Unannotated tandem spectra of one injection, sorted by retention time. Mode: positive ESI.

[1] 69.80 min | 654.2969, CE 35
mz: 636.995,272.089,271.073,520.907,636.202,441.289,491.277,568.139,522.134,425.063,469.288,273.128,310.853,274.055,492.143,284.263,282.189,327.367
abundance: 100,77,74,67,64,53,28,28,27,27,27,23,22,20,20,15,15,15

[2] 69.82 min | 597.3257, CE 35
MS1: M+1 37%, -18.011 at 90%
mz: 579.294,432.982,553.088,385.057,297.048,537.385,381.133,371.983,567.300,559.210,409.354,261.209,227.193,561.140,455.081,465.517,588.949,405.076
abundance: 100,18,15,14,14,11,11,11,10,9,9,8,8,8,7,7,7,7

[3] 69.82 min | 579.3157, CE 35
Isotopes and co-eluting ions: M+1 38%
mz: 561.230,367.231,435.322,395.257,543.384,311.149,339.313,267.226,525.312,321.227,417.384,269.132,377.457,451.300,239.163,303.197,505.274,349.232
abundance: 100,61,58,55,52,35,33,31,26,17,16,15,14,14,14,13,13,13

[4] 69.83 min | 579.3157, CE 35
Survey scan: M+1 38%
mz: 562.253,544.232,436.287,563.092,395.666,368.347,526.388,339.249,269.211,311.322,294.174,435.426,221.109,267.229,340.344,482.812,313.215,418.511
abundance: 100,52,46,40,25,24,22,20,17,17,16,14,14,13,13,13,12,12

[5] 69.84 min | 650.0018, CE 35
mz: 599.807,591.338,617.273,561.127,631.612,347.333,255.090,636.329,424.361,567.777,365.898,271.130,319.072,589.541,303.053,633.217,588.298,515.077
abundance: 100,72,63,56,49,48,45,45,37,35,30,30,28,26,25,25,25,24

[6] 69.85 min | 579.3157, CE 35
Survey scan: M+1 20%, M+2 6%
mz: 561.382,367.197,395.226,543.297,435.283,339.296,311.233,321.143,267.094,505.305,525.304,377.351,349.252,303.040,451.201,285.132,293.126,241.189
abundance: 100,67,56,55,48,40,38,24,23,20,20,19,18,17,17,15,15,15

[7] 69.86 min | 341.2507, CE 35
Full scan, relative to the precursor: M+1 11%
mz: 323.212,299.297,300.291,283.178,120.988,247.309,305.241,229.152,135.091,109.079,295.312,171.193,213.175,217.186,161.066
abundance: 100,20,7,5,5,4,4,4,4,3,3,3,3,3,2

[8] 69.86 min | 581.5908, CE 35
mz: 563.375,545.289,417.290,527.348,493.283,564.391,523.230,437.315,491.364,546.094,537.035,287.135,500.709,381.207,453.380,255.064,397.488,309.234
abundance: 100,37,29,26,24,21,20,19,19,15,15,14,13,13,12,11,11,11

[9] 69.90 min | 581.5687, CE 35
mz: 563.173,564.277,545.181,287.195,521.397,503.290,435.222,493.100,449.131,307.283,295.135,271.298,373.405,543.852,419.209,177.071,520.191,467.242
abundance: 100,80,46,28,26,25,23,23,19,19,18,18,17,17,16,15,15,14

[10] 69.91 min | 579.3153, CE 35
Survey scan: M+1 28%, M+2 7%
mz: 562.275,544.499,436.285,339.135,563.269,267.146,561.478,395.197,311.178,396.358,502.260,368.170,367.214,321.115,526.486,239.170,294.133,195.083
abundance: 100,52,50,45,39,35,35,34,33,29,27,26,26,25,24,20,20,19

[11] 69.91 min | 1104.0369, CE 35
mz: 1069.845,941.398,1085.464,811.480,1070.834,1021.976,1068.558,919.421,1034.799,775.537,671.577,585.388,637.366,817.515,779.014,813.516,947.183,613.046
abundance: 100,32,29,26,26,15,15,15,13,12,10,10,10,10,9,9,9,8

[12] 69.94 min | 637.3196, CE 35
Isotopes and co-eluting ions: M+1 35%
mz: 425.233,453.317,507.239,359.183,315.136,619.184,561.263,489.261,403.291,475.209
abundance: 100,50,11,7,3,3,3,3,2,2

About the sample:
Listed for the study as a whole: Petroselinum crispum, blank sample
Acquired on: LTQ-FT (Thermo Fisher Scientific)
Sample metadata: organism: Petroselinum crispum; treatment: greenhouse grown, 15N labeled; tissue: shoot; cultivar: Paramount
Data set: LC-MS analysis of parsley
Repository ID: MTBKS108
